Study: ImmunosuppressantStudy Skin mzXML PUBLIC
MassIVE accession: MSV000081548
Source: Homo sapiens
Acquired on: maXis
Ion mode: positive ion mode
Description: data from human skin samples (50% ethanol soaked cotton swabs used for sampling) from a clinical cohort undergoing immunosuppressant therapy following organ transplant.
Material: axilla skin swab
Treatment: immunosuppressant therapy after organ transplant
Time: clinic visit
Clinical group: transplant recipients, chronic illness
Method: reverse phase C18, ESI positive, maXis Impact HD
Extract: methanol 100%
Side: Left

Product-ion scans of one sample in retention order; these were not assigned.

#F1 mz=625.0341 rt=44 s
245.9350|2
309.9488|2
331.9543|5
351.9575|2
373.9635|2
393.9701|4
413.9759|4
415.9727|3
455.9864|5
475.9940|5
477.9881|7
540.0056|17
541.0084|5
558.0180|6
622.0283|100
623.0314|40

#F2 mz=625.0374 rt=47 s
331.9539|4
351.9588|2
393.9701|4
413.9777|3
415.9733|2
455.9849|4
475.9943|4
477.9895|6
540.0056|14
541.0067|4
558.0161|6
559.0171|2
622.0281|100
623.0309|33

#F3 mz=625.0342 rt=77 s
289.9429|2
290.9287|2
331.9575|3
351.9613|2
393.9688|5
413.9747|2
415.9688|2
455.9865|5
475.9928|4
477.9876|6
540.0054|15
541.0092|4
558.0165|9
622.0283|100
623.0311|41

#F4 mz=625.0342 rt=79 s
331.9531|3
351.9576|3
393.9693|5
413.9759|3
415.9733|3
455.9885|4
475.9922|4
477.9896|8
540.0056|18
541.0098|4
558.0154|5
622.0286|100
623.0312|34

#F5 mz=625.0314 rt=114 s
289.9414|2
331.9544|3
393.9699|6
413.9771|4
415.9715|6
455.9857|5
475.9936|4
476.9981|2
477.9892|8
478.9872|3
540.0048|16
541.0065|5
558.0158|5
622.0283|100
623.0313|40

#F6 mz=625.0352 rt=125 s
289.9435|2
331.9525|3
393.9712|6
413.9771|4
415.9738|4
455.9865|5
475.9942|4
477.9891|7
478.9879|3
540.0058|16
541.0095|4
558.0167|7
622.0288|100
623.0309|37

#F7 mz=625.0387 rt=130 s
269.9352|2
289.9437|3
331.9531|3
393.9705|6
395.9644|2
413.9765|3
415.9709|3
455.9857|5
456.9910|3
475.9932|6
477.9903|8
540.0054|18
541.0110|5
558.0158|6
559.0198|2
622.0283|100
623.0308|34

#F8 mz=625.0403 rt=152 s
186.9630|2
290.9262|2
331.9536|4
393.9713|5
413.9759|6
415.9732|3
455.9897|3
475.9939|5
477.9878|8
540.0056|18
541.0090|5
558.0148|5
622.0291|100
623.0316|39

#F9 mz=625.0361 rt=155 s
289.9415|3
331.9536|3
351.9613|2
393.9714|4
413.9764|3
415.9709|3
455.9889|5
475.9930|4
477.9900|7
478.9890|2
540.0039|17
541.0092|5
558.0169|5
622.0284|100
623.0307|31

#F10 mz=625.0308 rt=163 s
289.9438|2
331.9517|3
351.9599|3
393.9709|5
413.9758|3
415.9719|3
455.9890|3
475.9951|3
477.9886|6
478.9834|3
540.0063|15
541.0060|5
558.0170|5
622.0278|100
623.0298|30

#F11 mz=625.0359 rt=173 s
331.9522|3
351.9579|2
393.9716|5
413.9767|4
415.9715|3
455.9861|4
475.9915|5
477.9884|7
540.0047|16
541.0077|4
558.0179|5
559.0183|2
622.0293|100
623.0317|32

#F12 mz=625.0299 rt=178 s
245.9367|2
289.9431|3
309.9532|2
331.9539|2
351.9570|3
393.9705|6
413.9763|4
415.9718|3
455.9890|5
475.9946|6
477.9880|7
540.0041|18
541.0104|5
558.0146|6
559.0197|3
622.0291|100
623.0307|35

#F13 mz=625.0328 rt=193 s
287.9465|2
289.9434|3
331.9550|3
351.9583|3
393.9699|4
413.9758|4
415.9724|3
455.9899|4
457.9842|3
475.9945|7
477.9900|5
478.9924|2
540.0045|18
541.0078|4
558.0146|8
559.0173|2
622.0280|100
623.0306|35

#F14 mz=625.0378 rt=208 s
287.9497|2
289.9426|2
331.9548|3
373.9639|2
393.9703|6
413.9773|2
415.9694|3
455.9862|4
457.9842|2
475.9895|4
477.9891|6
478.9915|2
540.0059|17
541.0097|6
558.0160|6
559.0212|2
622.0294|100
623.0306|38

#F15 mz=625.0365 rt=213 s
287.9493|3
289.9445|2
290.9265|2
331.9548|3
393.9712|5
413.9760|2
415.9691|2
455.9849|5
475.9939|4
477.9893|6
540.0055|15
541.0099|4
558.0172|3
622.0284|100
623.0321|37

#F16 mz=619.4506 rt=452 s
125.9905|13
191.9574|7
245.9376|9
248.9796|10
267.9425|6
269.9342|9
270.9106|6
274.9374|10
287.9580|6
289.9424|8
290.9258|19
291.9372|9
309.9495|9
329.9597|8
331.9551|8
332.9495|6
333.9501|11
349.9582|6
351.9612|15
392.0357|7
393.9692|41
395.9664|6
413.9768|18
415.9715|17
435.9740|6
455.9885|17
457.9894|9
458.9972|7
475.9913|28
477.9893|42
478.9771|6
539.9328|10
540.0061|100
541.0076|8
558.0162|46
602.0181|7

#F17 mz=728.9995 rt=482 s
175.1346|17
233.1827|8
242.9209|13
309.2795|8
352.2506|12
393.0267|13
430.2825|12
443.3094|11
450.9438|11
487.3224|9
527.7115|11
587.5389|18
621.4256|8
652.0646|11
690.9972|11
728.9958|100

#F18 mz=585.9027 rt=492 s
147.1196|70
157.1143|83
167.0753|89
173.0088|80
175.1340|70
186.9713|65
195.9761|72
242.8398|50
283.2749|70
292.2096|76
311.1377|74
312.9106|65
525.4450|70
536.3702|65
558.0024|100

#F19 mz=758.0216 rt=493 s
117.0912|6
118.0942|7
119.0962|7
137.0586|7
175.1362|14
184.0744|13
184.8885|8
216.9247|7
237.1116|7
255.1222|5
283.2714|5
285.2755|5
290.2927|7
310.7901|7
311.2851|11
312.2976|5
320.8513|6
389.2483|6
429.2713|6
439.2266|7
447.2841|6
622.4226|4
637.4000|7
695.5066|8
719.4985|6
732.6588|6
737.4728|5
756.5032|11
758.0194|100

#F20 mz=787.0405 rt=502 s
59.0872|10
83.0844|9
115.0773|8
117.0943|8
124.0919|19
145.0977|10
157.1198|10
168.0355|8
175.1370|7
176.1348|8
184.0726|12
184.8967|8
195.9678|8
197.1180|8
222.1398|11
235.9815|9
260.9126|8
283.2686|12
295.1070|9
311.2914|8
331.2168|8
332.2072|6
372.2387|8
389.2600|7
421.2551|8
429.2891|9
505.3337|14
507.3353|9
545.3646|11
575.8739|9
603.4001|11
620.3668|8
769.6796|12
778.2044|8
785.5308|14
787.0425|100

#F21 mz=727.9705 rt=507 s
87.0443|14
139.0747|8
177.1073|8
197.1124|12
203.1265|14
233.0214|12
244.8446|9
267.1414|10
285.1281|10
341.1923|11
359.2030|10
360.2097|8
395.2056|8
399.2319|11
431.8083|10
473.0854|10
475.2812|9
505.3723|10
631.3873|6
681.4559|10
704.4691|11
704.9976|12
707.4370|7
724.8335|8
725.1489|11
725.4911|9
725.8345|19
725.9740|12
727.9750|100

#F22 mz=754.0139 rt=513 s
63.8879|26
87.0448|100
97.0712|25
168.1089|36
175.1323|48
195.1125|27
200.1248|26
203.1256|77
226.9528|48
251.1970|28
259.0915|25
278.9972|26
307.9909|25
315.2431|26
319.2086|26
320.2203|23
359.2365|29
399.2347|35
415.2269|34
417.2444|23
493.3344|28
534.3422|29
554.4373|26
622.4260|27
649.3877|29
707.4504|29
726.1394|28
747.4639|27
751.5146|43

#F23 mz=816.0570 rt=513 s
117.0904|16
123.1174|6
173.0139|7
175.1311|10
177.1323|7
233.1769|6
239.1211|7
255.1478|10
267.0891|7
283.2578|7
293.2171|5
303.2250|7
311.2944|5
312.2971|6
313.1884|5
331.2065|11
371.2445|6
381.8698|5
429.2692|5
430.2745|6
447.2876|6
488.8154|7
545.3803|6
556.8596|6
563.3437|5
621.4078|6
662.4567|4
681.0341|7
742.3982|7
774.5590|4
778.5235|4
795.5443|8
813.4990|6
814.3115|8
814.5389|7
816.0615|100

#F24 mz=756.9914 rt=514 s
87.0451|22
117.0933|12
152.9638|7
200.9414|7
203.1259|15
227.0338|8
233.0261|9
255.1590|9
276.9089|8
283.2621|11
311.2944|10
329.1620|8
337.1696|7
341.2007|9
399.2254|9
417.2479|14
441.3170|7
474.7278|7
475.2902|9
476.8883|8
491.1694|7
531.3159|8
535.3463|9
559.5079|6
603.4644|8
733.4769|10
733.9868|6
734.4847|8
741.7201|7
753.9515|8
754.7078|6
756.9884|100

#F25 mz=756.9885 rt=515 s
87.0450|6
133.0931|8
145.0858|10
184.0753|15
193.0846|10
199.1328|7
249.1808|9
261.1632|9
268.8366|7
349.9483|7
413.9459|8
417.2428|6
447.2848|8
475.2904|15
504.6920|7
515.3257|6
527.6658|8
533.3213|5
567.2514|8
591.3630|7
616.7854|8
618.3987|7
643.9990|9
657.5835|7
687.4003|8
689.4520|14
709.4565|8
714.8400|9
719.8003|7
733.5071|6
734.0095|9
755.4411|9
756.9949|100

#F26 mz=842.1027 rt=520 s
108.0861|31
115.0747|57
117.0916|88
118.0943|46
165.1376|42
175.1329|100
177.1484|31
203.1282|36
215.1465|39
233.1735|93
268.0928|35
291.2113|35
309.2318|36
313.1786|34
331.2106|31
337.2652|29
343.0241|29
377.2188|32
383.1681|35
407.3048|65
447.2867|24
486.8633|31
531.3367|32
559.5091|26
603.4086|23
661.4583|34
679.4544|28
737.5079|38
757.0782|31
777.5323|29
795.5380|23

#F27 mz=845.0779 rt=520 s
99.0811|8
115.0788|5
117.0931|12
175.1338|9
189.0466|6
219.0608|6
233.0234|7
233.1741|9
237.1332|6
255.2023|6
283.2666|6
291.2139|6
309.1283|6
343.1753|7
371.2360|7
431.3616|6
453.2051|6
485.1291|7
505.3407|7
545.3891|6
559.5134|15
565.3940|7
609.4877|6
623.4259|6
677.4528|7
738.4984|6
758.5309|6
808.0057|6
842.6000|11
843.4199|7
843.5620|7
845.0789|100

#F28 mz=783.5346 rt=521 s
66.9269|14
87.0446|100
88.0483|14
89.0621|18
115.0733|18
117.0923|14
157.1256|22
175.1310|14
184.0757|19
200.1182|19
203.1288|52
229.1415|26
231.1425|16
233.1743|17
247.1199|13
261.1698|42
341.1881|24
342.1910|19
358.2419|14
415.9298|15
417.2465|28
457.2793|28
515.3166|17
519.7682|14
555.8928|14
559.5168|13
569.5164|14
632.4033|19
670.4591|16
763.0112|19
765.4942|14
769.6788|23

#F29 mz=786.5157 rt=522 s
87.0446|55
117.0906|17
127.1158|16
137.1356|16
157.1248|14
168.0447|14
187.0367|18
203.1306|25
204.1357|29
206.1351|15
229.0002|13
233.1754|15
283.1443|13
288.1491|14
295.8918|28
323.1456|15
336.9251|13
337.2030|15
339.3677|14
342.2021|14
365.1913|16
399.2305|21
402.9828|14
467.3098|14
531.7591|14
539.3124|14
551.3663|15
559.5216|19
591.3640|14
700.5526|20
707.4249|13
717.0305|14
726.4894|17
762.5057|12
764.0137|19
786.5152|100

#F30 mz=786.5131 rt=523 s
81.0297|9
86.9010|10
87.0448|25
88.0296|11
124.0895|10
133.0825|9
159.1432|10
164.1001|11
184.0744|15
203.1282|18
203.2233|9
205.1241|9
247.0094|19
265.9969|11
283.2748|9
311.2913|13
330.1566|10
411.1954|11
417.2441|16
429.2850|10
486.2612|9
487.3226|12
560.5144|11
658.3038|10
662.4901|9
707.4560|11
749.4932|11
757.0121|10
762.5126|10
762.9990|13
764.0015|12
771.6595|10
779.5490|9
782.2982|11
782.7550|13
786.5131|100

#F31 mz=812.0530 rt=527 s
87.0455|100
90.9665|21
117.0893|30
133.0938|27
157.1214|53
175.1223|23
184.8892|27
200.1151|21
203.1275|29
204.1297|41
206.1405|25
233.1702|36
261.1693|31
272.1968|25
279.1771|21
283.2665|25
287.1826|23
295.8938|23
335.1815|21
341.1940|36
385.2206|21
399.2285|23
417.2465|47
445.7903|21
457.3178|21
468.7372|22
476.2852|25
527.3907|23
533.3046|29
574.3685|23
643.3262|27
707.4525|29
708.4490|27
742.3003|24
765.4913|22
809.6691|27

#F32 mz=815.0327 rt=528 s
87.0447|24
97.0654|6
145.0865|14
175.1394|7
203.1265|20
223.9566|7
229.1391|7
261.1362|13
261.1670|16
280.2592|7
295.8966|8
316.2091|7
335.1905|7
343.2227|7
349.3335|7
417.2470|8
435.3198|7
457.2774|7
487.2052|7
501.4664|6
533.3245|13
603.4037|8
650.4293|8
706.7213|7
708.9625|7
791.5233|8
792.5533|9
813.4647|7
815.0344|100

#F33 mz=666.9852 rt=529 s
87.0440|64
117.0915|43
173.1552|86
192.1118|41
193.0598|34
213.9814|31
233.0032|34
237.9618|37
263.9579|36
273.1706|34
295.8908|39
311.2185|67
311.2907|26
347.2230|36
357.8665|28
370.2586|45
386.9641|28
397.1859|29
400.1613|38
406.7453|36
408.9542|32
436.9358|31
439.2098|34
447.3059|40
485.3652|100
487.3113|53
491.3730|36
503.3553|34
506.4922|38
621.4153|28
665.4299|28

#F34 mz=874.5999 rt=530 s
115.0744|20
117.0932|38
156.0283|22
175.1328|44
176.1453|20
216.9202|18
233.1710|15
255.0336|18
291.2244|15
313.1853|12
313.1992|14
316.1316|20
317.8796|14
331.1054|18
331.2105|28
371.2361|14
389.2344|17
442.9279|18
447.2564|14
451.1807|18
508.7086|18
559.5134|14
705.5176|14
706.4969|13
741.5962|18
809.7611|20
835.5926|14
836.2240|16
854.5953|21
870.6364|21
871.6173|17
872.5843|22
872.6671|18
873.0945|62
874.6003|100

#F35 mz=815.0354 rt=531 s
87.0439|22
88.0482|8
111.1173|7
121.0667|7
146.0851|10
177.0873|7
184.8830|11
203.0674|9
203.1241|16
215.1609|9
233.0323|8
235.1352|7
258.1643|12
302.3727|7
313.0127|7
319.2109|9
341.0589|9
341.1906|7
353.8520|8
364.9664|8
412.0922|9
420.2171|7
429.2459|7
515.3118|7
526.7191|8
531.3178|9
534.2874|7
589.4965|7
631.3865|13
708.4807|7
766.5059|12
791.5358|10
792.0364|12
811.6481|9
813.5336|7
815.0363|100

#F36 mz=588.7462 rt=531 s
158.9595|50
175.1296|100
184.8888|64
263.9222|53
284.8119|55
295.0520|59
313.2007|62
317.1739|53
329.6971|57
371.2593|55
375.3146|62
380.2303|74
389.2566|57
390.2481|95
429.2820|79
438.2878|71
438.7757|55
496.3293|59
506.3171|52
524.3634|66
557.9836|57
585.4468|52
586.4511|72

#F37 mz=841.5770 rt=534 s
87.0447|100
106.9667|11
117.0909|17
145.0862|14
151.1442|11
170.0303|17
175.1360|12
181.0097|12
188.0729|11
200.1199|21
203.1263|25
229.1397|12
233.1737|20
261.1718|18
295.0177|11
308.1903|11
310.2810|11
319.2133|20
341.1949|19
351.2151|17
353.9452|13
359.2058|11
377.2576|12
399.2380|18
415.9416|15
456.5174|13
554.8781|14
605.5897|13
738.4319|11
765.5015|12
812.5568|11
839.0696|11
841.5782|13

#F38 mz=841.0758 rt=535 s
87.0450|100
117.0926|41
145.0857|14
157.1248|11
175.1320|24
200.1182|13
203.1284|32
221.1386|23
233.1770|18
261.1685|16
271.1142|12
319.2154|12
320.2097|12
341.1915|18
359.2045|16
385.8861|13
417.2487|18
476.2659|11
487.3292|11
493.7024|12
515.3300|11
533.3246|13
631.6073|11
632.4077|19
823.5146|11
839.2726|12
841.0783|11

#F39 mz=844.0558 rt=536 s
87.0455|20
131.0709|4
157.1199|4
175.1308|4
177.1201|5
203.1254|7
233.0221|4
234.1831|6
258.1629|7
279.1761|5
313.1917|6
317.8723|5
319.2144|5
320.2116|4
341.1915|5
359.1994|6
406.3400|5
418.2551|6
458.2880|5
487.3336|4
515.3159|4
533.3287|6
591.3669|4
647.4203|4
649.4127|4
689.4543|4
779.4772|4
815.7740|4
817.8912|4
821.5574|4
823.5489|4
841.1313|5
841.5673|4
844.0541|100

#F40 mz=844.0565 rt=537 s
87.0445|38
97.0695|6
117.0944|6
145.0856|8
200.1167|6
203.1316|11
233.0233|11
255.1596|12
261.1690|9
341.1900|10
343.1678|6
345.2258|5
401.7364|5
416.9294|5
417.2456|5
429.2846|9
457.2713|7
475.2844|8
533.3279|9
573.3620|10
574.3932|6
707.4590|7
731.7051|5
796.1391|6
808.3055|6
820.5661|6
823.5718|6
841.0798|7
841.5751|8
844.0566|100
